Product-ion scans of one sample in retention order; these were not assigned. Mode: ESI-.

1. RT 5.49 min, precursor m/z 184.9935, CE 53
#m/z (Th)	Height
68.9960	100
59.9328	34
127.2364	31
66.7713	29
68.4354	29
109.0077	28
88.7256	28
53.8582	26

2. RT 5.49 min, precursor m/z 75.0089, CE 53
#m/z (Th)	Height
75.0091	100
55.7941	31
51.0918	26

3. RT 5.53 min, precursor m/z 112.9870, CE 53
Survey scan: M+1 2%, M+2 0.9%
#m/z (Th)	Height
68.9959	100

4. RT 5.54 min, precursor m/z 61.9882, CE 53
#m/z (Th)	Height
61.9884	100

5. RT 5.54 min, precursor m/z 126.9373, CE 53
#m/z (Th)	Height
82.9466	100
91.9902	45
83.8771	29
50.0117	27

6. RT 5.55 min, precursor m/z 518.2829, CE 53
#m/z (Th)	Height
81.9534	100
91.9888	73
79.9579	44
449.9624	31
81.9618	30
483.9839	25
83.9582	21
139.8214	20
51.8969	17
50.0361	17

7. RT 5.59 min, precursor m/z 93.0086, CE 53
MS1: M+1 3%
#m/z (Th)	Height
93.0103	100
65.0146	56
65.9986	44
83.0666	42
69.0371	36
55.9356	34

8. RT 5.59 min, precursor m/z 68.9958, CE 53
#m/z (Th)	Height
59.6344	100
57.4653	86
55.8928	83
62.3787	78

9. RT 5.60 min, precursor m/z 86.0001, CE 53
#m/z (Th)	Height
86.0003	100
68.0823	13
55.0288	12
58.1791	11
57.2876	11
60.5588	11

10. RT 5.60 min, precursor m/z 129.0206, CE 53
#m/z (Th)	Height
84.9437	100
95.4146	60
96.1696	60
77.2509	58
86.2616	57
91.5385	57
62.1861	55
118.1439	55
56.4309	49
54.3508	44

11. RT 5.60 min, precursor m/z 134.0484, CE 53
#m/z (Th)	Height
116.0088	100
72.0175	68
134.0490	40
50.0621	18
50.0444	17

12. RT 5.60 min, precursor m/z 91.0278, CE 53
#m/z (Th)	Height
85.6307	100
83.6600	92
89.1250	89
59.6178	88
81.3849	82
57.7289	77

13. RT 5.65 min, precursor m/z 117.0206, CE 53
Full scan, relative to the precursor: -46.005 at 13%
#m/z (Th)	Height
73.0298	100
117.0213	29
66.9291	10
64.9677	9

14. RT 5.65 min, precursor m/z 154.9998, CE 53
#m/z (Th)	Height
91.9913	100
55.0188	25
144.9354	21
138.9487	19

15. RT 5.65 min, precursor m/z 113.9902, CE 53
#m/z (Th)	Height
68.9958	100
95.5254	95
64.7125	89
69.8719	88
63.4680	82
52.8161	82
63.5796	79
60.1328	76
52.5113	74
55.3829	73

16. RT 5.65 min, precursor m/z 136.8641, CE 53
#m/z (Th)	Height
136.8642	100
118.6437	88
97.0425	88
79.6341	83
131.1829	79

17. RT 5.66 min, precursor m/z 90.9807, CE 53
#m/z (Th)	Height
57.4436	100
74.4372	97
60.4009	95

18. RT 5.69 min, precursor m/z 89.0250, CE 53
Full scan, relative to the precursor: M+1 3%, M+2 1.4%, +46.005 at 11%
#m/z (Th)	Height
89.0251	100
71.0139	2
53.4364	2
52.8086	2
56.9025	2

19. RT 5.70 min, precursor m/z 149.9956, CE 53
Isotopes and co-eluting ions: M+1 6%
#m/z (Th)	Height
91.9897	100
149.9964	30
87.9366	25
55.9194	21

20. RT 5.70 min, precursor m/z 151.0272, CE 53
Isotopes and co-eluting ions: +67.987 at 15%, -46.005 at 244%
#m/z (Th)	Height
108.0219	100
151.0273	94
91.9903	46
94.1083	39

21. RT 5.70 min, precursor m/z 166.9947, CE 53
#m/z (Th)	Height
68.9959	100
117.8699	56
86.9804	54
91.9890	49

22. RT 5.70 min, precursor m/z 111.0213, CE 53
#m/z (Th)	Height
111.0217	100
109.5098	73
81.7350	55
108.3361	54
56.8890	51
70.4251	49
66.2072	47
56.2697	47
53.1936	44

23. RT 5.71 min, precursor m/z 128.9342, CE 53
#m/z (Th)	Height
84.9440	100
57.3101	59
63.8807	57
63.4005	56

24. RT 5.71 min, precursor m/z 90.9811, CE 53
#m/z (Th)	Height
64.6826	100
69.1576	99
85.2993	94
70.6195	94

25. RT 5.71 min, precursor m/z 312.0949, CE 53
#m/z (Th)	Height
91.9923	100
309.0719	44
246.9008	43
71.9999	43
57.0005	38

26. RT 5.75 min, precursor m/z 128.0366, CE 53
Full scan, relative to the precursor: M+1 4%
#m/z (Th)	Height
128.0368	100
121.5293	22
115.2066	19
72.0223	17
84.9483	17
59.6334	16

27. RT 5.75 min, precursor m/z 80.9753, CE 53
#m/z (Th)	Height
74.5237	100
66.4085	82
68.1579	80
62.2326	78
53.8691	75

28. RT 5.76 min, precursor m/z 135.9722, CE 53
#m/z (Th)	Height
135.9722	100
127.0478	63
121.1571	60
88.0273	54

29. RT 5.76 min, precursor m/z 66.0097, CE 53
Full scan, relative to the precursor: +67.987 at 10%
#m/z (Th)	Height
66.0098	100
50.7371	4
51.7536	3
61.2042	3

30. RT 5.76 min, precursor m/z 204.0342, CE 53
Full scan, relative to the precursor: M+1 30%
#m/z (Th)	Height
188.0794	100
143.6453	100
91.9928	96
175.6693	87
107.4673	81
154.9739	81
72.3800	79
80.7843	77
73.1142	73
51.5097	71

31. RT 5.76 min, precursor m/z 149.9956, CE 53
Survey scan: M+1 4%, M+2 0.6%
#m/z (Th)	Height
108.0218	100
87.0013	66
91.9879	59
50.0456	48

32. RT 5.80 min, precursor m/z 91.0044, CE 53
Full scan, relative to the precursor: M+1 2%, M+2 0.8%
#m/z (Th)	Height
81.0020	100
83.6022	90
81.2354	88
59.8126	77

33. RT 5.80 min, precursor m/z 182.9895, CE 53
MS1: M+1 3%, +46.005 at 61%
#m/z (Th)	Height
68.9959	100
112.9870	23

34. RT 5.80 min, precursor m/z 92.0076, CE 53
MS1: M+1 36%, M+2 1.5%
#m/z (Th)	Height
84.9471	100
63.8560	95
57.1083	93
81.7680	90
69.7721	84

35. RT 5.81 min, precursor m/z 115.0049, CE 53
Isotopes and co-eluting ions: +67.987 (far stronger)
#m/z (Th)	Height
94.2939	100
56.0364	95
83.1947	91
80.5501	88
75.2623	88
58.5884	82

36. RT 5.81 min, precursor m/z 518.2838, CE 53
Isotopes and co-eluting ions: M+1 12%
#m/z (Th)	Height
518.2896	100
81.9537	83
79.9578	21
81.9620	11
114.9443	7

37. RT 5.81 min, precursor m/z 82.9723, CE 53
#m/z (Th)	Height
79.9837	100
71.9455	99
68.0967	93
77.0723	91
52.9498	91
69.0272	85
56.0671	83
59.9320	79
56.9794	74
58.0905	73

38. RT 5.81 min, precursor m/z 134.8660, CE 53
#m/z (Th)	Height
92.0260	100
65.0146	65
134.8668	60
89.0254	35
60.0484	31

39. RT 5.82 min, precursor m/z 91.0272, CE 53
#m/z (Th)	Height
73.3222	100
68.4565	82
51.4631	75

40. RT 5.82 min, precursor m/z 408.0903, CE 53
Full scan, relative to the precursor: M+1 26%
#m/z (Th)	Height
91.9895	100
91.9946	35
164.8487	35
374.7898	34
108.8783	34
186.8259	31
71.9528	28

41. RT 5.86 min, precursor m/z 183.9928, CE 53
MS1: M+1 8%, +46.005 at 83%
#m/z (Th)	Height
68.9959	100
69.9994	42
91.9905	26
113.9908	23

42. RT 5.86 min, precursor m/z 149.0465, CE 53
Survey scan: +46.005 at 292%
#m/z (Th)	Height
91.9904	100
123.0297	60
77.2276	48
103.0551	47

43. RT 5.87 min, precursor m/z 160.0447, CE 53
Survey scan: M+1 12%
#m/z (Th)	Height
75.2436	100
90.8439	81
79.5397	80
103.2890	78
66.0832	69

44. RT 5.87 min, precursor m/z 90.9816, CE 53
#m/z (Th)	Height
57.5039	100
80.6329	95
58.8519	88

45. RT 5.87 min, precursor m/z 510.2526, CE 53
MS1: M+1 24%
#m/z (Th)	Height
91.9894	100
79.9579	84
510.2512	48
407.4128	30
236.8610	30
214.2540	29
72.9673	26

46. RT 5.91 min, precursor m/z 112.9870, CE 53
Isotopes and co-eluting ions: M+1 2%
#m/z (Th)	Height
68.9958	100
91.9890	4

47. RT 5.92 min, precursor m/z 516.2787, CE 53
#m/z (Th)	Height
516.2845	100
81.9537	53
79.9578	50
82.9616	9
80.9658	8
108.9782	6
106.9822	6
91.9902	4
82.9700	3
126.0047	3

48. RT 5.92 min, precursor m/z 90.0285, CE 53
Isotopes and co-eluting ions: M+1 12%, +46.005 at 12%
#m/z (Th)	Height
69.8616	100
57.5737	82
64.4321	79

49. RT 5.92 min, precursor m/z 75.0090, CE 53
#m/z (Th)	Height
75.0092	100
72.1343	43
73.0940	37

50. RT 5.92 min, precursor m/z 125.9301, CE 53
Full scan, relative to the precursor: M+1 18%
#m/z (Th)	Height
91.9918	100
100.6253	60
123.7102	59
94.7307	56
83.9899	51
86.6751	50
58.6614	47
78.0869	47
58.3810	41

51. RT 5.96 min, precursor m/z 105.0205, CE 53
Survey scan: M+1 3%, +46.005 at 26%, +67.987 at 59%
#m/z (Th)	Height
105.0206	100
72.9935	27
75.0091	26
59.0138	18

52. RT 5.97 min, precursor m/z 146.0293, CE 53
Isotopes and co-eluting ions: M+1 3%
#m/z (Th)	Height
91.9889	100
124.2146	31
108.1705	30
94.2460	29
72.4871	28
57.1685	26
52.1328	25
58.9961	25

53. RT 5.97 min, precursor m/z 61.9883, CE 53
#m/z (Th)	Height
61.9883	100

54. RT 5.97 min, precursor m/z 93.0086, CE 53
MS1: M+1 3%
#m/z (Th)	Height
65.0146	100
93.0099	79
57.8981	52

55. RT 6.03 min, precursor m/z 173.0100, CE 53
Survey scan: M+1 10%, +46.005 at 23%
#m/z (Th)	Height
162.8603	100
70.9363	89
105.1079	81
128.0104	73
60.0415	69

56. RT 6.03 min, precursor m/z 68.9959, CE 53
#m/z (Th)	Height
60.0569	100

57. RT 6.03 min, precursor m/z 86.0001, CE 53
#m/z (Th)	Height
86.0002	100
51.9118	27
57.4148	24
60.3823	24
52.9311	23
50.6406	23

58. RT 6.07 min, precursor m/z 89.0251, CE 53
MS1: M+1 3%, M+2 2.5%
#m/z (Th)	Height
89.0252	100
71.0141	4
53.8158	2
79.9932	2
65.4910	1

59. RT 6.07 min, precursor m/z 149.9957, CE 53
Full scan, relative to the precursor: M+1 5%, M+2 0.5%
#m/z (Th)	Height
149.9959	100
106.0060	81
91.9925	41
94.0251	35
123.8544	30
81.9563	29

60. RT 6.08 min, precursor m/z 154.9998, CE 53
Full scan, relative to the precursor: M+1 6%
#m/z (Th)	Height
91.9923	100
55.0187	53
155.0003	23
111.0508	21

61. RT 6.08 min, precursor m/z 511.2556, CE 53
#m/z (Th)	Height
79.9578	100
511.2580	41
91.9916	13
106.9823	11
432.9870	9
286.0522	8
80.9655	8
477.1554	7
141.0125	7
49.9984	6

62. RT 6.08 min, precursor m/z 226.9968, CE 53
#m/z (Th)	Height
91.9920	100
161.6830	62
71.8225	57
65.4980	56
80.3378	54
79.5606	53
123.1845	53
115.6610	52
53.1630	45

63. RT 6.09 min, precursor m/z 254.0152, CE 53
#m/z (Th)	Height
61.9883	100
145.3428	11
226.9061	10
238.4906	10
194.6138	9
227.4738	9
70.1313	9
81.4622	8
57.6906	8
65.0343	8

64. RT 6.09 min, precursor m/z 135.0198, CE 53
#m/z (Th)	Height
92.0262	100
65.0146	39
89.0257	33
135.0207	23
68.9082	22

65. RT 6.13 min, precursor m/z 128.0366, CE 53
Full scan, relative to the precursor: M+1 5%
#m/z (Th)	Height
128.0369	100
91.9915	18
109.6578	14
125.0936	13
77.8338	12
102.2236	12
88.7305	12
81.1803	11
86.2417	11
80.8443	11

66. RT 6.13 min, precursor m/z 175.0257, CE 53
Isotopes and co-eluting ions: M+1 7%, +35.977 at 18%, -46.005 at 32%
#m/z (Th)	Height
87.0095	100
167.2589	36
67.0044	34
56.1858	31
77.6158	31
56.3891	28
51.4554	27

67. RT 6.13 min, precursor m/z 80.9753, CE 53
#m/z (Th)	Height
58.4128	100
67.4075	87
51.5022	79
70.0160	77
50.8154	76
53.9607	68

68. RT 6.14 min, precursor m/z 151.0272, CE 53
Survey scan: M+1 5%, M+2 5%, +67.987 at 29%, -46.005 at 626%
#m/z (Th)	Height
151.0271	100
108.0219	66
141.0672	47
65.9986	42
71.0232	37

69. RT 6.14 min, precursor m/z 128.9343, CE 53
#m/z (Th)	Height
84.9440	100
90.7872	38
91.9900	36
119.8730	34
60.7654	34
112.7550	33
77.5858	32

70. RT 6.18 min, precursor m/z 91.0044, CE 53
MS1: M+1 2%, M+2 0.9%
#m/z (Th)	Height
82.4974	100

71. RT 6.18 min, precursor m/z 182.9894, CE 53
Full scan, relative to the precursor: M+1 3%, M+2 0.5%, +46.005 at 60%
#m/z (Th)	Height
68.9958	100
112.9871	24

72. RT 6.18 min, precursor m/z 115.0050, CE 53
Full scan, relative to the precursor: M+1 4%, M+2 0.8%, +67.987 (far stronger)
#m/z (Th)	Height
71.0140	100
91.9895	32
106.1136	28
61.8903	23

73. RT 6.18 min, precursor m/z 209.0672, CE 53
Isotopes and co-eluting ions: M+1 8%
#m/z (Th)	Height
83.6024	100
58.2231	99
178.8929	97
82.6431	95
83.3512	88
66.7782	85
67.4903	85
57.3226	84
69.3143	83
51.1383	81

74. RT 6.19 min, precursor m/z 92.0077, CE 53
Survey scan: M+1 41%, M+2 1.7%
#m/z (Th)	Height
85.0834	100
59.9271	89
54.9731	82

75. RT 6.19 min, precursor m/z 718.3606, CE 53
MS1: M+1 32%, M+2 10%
#m/z (Th)	Height
79.9577	100
514.2849	71
80.9656	15
106.9821	10
91.9924	4

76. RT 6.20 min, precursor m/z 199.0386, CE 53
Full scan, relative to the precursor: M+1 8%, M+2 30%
#m/z (Th)	Height
91.9911	100
130.2475	93
61.4986	79
90.9852	76
77.4726	75
64.7330	71
54.6709	70
63.6507	70
54.1767	67

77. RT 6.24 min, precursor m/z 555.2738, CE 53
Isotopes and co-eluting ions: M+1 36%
#m/z (Th)	Height
78.9595	100
555.2726	67
91.9930	13
384.1865	11
189.9408	10
187.0129	9

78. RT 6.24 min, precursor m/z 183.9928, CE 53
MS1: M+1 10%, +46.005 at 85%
#m/z (Th)	Height
68.9959	100
91.9914	58
69.9993	51
113.9907	33
124.1267	10
117.9581	9
99.9039	8
80.9583	7

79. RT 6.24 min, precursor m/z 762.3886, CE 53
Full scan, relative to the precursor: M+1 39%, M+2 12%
#m/z (Th)	Height
79.9578	100
514.2850	73
80.9657	15
106.9823	12
91.9894	9
124.0092	6

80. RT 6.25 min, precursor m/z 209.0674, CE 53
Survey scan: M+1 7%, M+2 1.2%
#m/z (Th)	Height
91.9904	100
97.7177	75
73.8154	51
109.2129	49
68.0447	48

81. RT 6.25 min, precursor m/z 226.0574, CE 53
#m/z (Th)	Height
61.9884	100
91.9924	24
68.1906	14
147.5080	14
94.3984	13
137.6219	13
124.1831	12
131.0504	11
58.4411	10

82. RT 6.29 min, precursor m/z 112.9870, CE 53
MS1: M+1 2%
#m/z (Th)	Height
68.9959	100
91.9915	6

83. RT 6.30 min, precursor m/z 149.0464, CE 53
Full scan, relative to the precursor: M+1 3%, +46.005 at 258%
#m/z (Th)	Height
59.0140	100
134.0251	74
91.9888	59
91.9937	54
121.9567	47

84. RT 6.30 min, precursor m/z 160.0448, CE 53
#m/z (Th)	Height
59.7845	100
70.4773	100
66.7668	94
60.2582	86

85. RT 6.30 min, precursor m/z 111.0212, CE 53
#m/z (Th)	Height
111.0214	100
91.9892	80
72.5691	59
65.4874	58
54.5349	53
63.9879	51

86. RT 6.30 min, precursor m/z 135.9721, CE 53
#m/z (Th)	Height
135.9725	100
91.9929	74
108.0713	57
83.0939	52
63.9083	48

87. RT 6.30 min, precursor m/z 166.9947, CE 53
#m/z (Th)	Height
91.9900	100
68.9958	25
79.9027	15
106.1273	15

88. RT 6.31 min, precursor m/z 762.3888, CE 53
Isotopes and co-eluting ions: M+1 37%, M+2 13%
#m/z (Th)	Height
79.9577	100
515.2882	46
91.9934	42
91.9872	15
80.9656	13
514.2869	12
743.7695	9
466.7892	9
409.8435	9
249.7502	8

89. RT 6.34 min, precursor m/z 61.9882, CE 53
#m/z (Th)	Height
61.9884	100

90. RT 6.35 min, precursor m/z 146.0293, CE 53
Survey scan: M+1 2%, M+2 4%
#m/z (Th)	Height
91.9927	100
69.1072	22
50.2645	19
69.6451	19
57.2452	18
60.5816	18
60.3957	18

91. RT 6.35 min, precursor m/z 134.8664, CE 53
#m/z (Th)	Height
134.8667	100
92.0263	78
65.0145	58
89.0250	45
91.9929	22
103.8640	19
62.0703	19

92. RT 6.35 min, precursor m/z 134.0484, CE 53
#m/z (Th)	Height
91.9910	100
116.0087	73
72.0176	47
134.0492	36
107.0377	31
120.1212	24

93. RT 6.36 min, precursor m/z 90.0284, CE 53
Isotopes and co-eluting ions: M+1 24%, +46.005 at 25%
#m/z (Th)	Height
90.0287	100
69.1523	74
80.7162	62
59.2962	62
55.2468	61
58.2551	59
50.4949	56
50.4899	53
61.8515	52

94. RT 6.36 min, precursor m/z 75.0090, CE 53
#m/z (Th)	Height
75.0092	100
63.3392	47
66.4369	47
51.9619	39

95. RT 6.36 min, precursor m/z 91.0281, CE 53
#m/z (Th)	Height
77.2944	100

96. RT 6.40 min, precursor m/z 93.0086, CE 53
#m/z (Th)	Height
93.0105	100
65.0147	55
85.5611	42
62.3123	38
56.5898	38
56.7610	34

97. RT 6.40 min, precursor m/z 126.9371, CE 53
#m/z (Th)	Height
91.9900	100
82.9466	73
121.0946	17
71.0902	14
52.9583	13

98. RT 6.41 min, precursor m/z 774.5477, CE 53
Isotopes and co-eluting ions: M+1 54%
#m/z (Th)	Height
78.9595	100
91.9926	34
774.5472	23
521.1120	11
173.1308	11
468.3649	11
316.2141	10
247.0295	10
321.0606	10
89.1136	9

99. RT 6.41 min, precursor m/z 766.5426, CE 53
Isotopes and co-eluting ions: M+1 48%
#m/z (Th)	Height
78.9595	100
766.5448	38
374.0820	29
638.1984	28
327.3773	28
103.9543	27
230.0997	25
94.0787	22

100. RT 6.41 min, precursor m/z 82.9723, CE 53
#m/z (Th)	Height
80.7312	100
57.3314	96
65.4148	94
60.2138	85
73.4694	80
57.1697	77

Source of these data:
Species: Mus musculus
MS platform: Thermo Q Exactive Orbitrap
Study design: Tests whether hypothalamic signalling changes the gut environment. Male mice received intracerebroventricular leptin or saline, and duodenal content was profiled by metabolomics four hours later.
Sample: treatment: vehicle (saline); material: duodenum intestinal content; time: 4 h after injection; treatment group: Vehicle; sample source: Intestinal content
Study: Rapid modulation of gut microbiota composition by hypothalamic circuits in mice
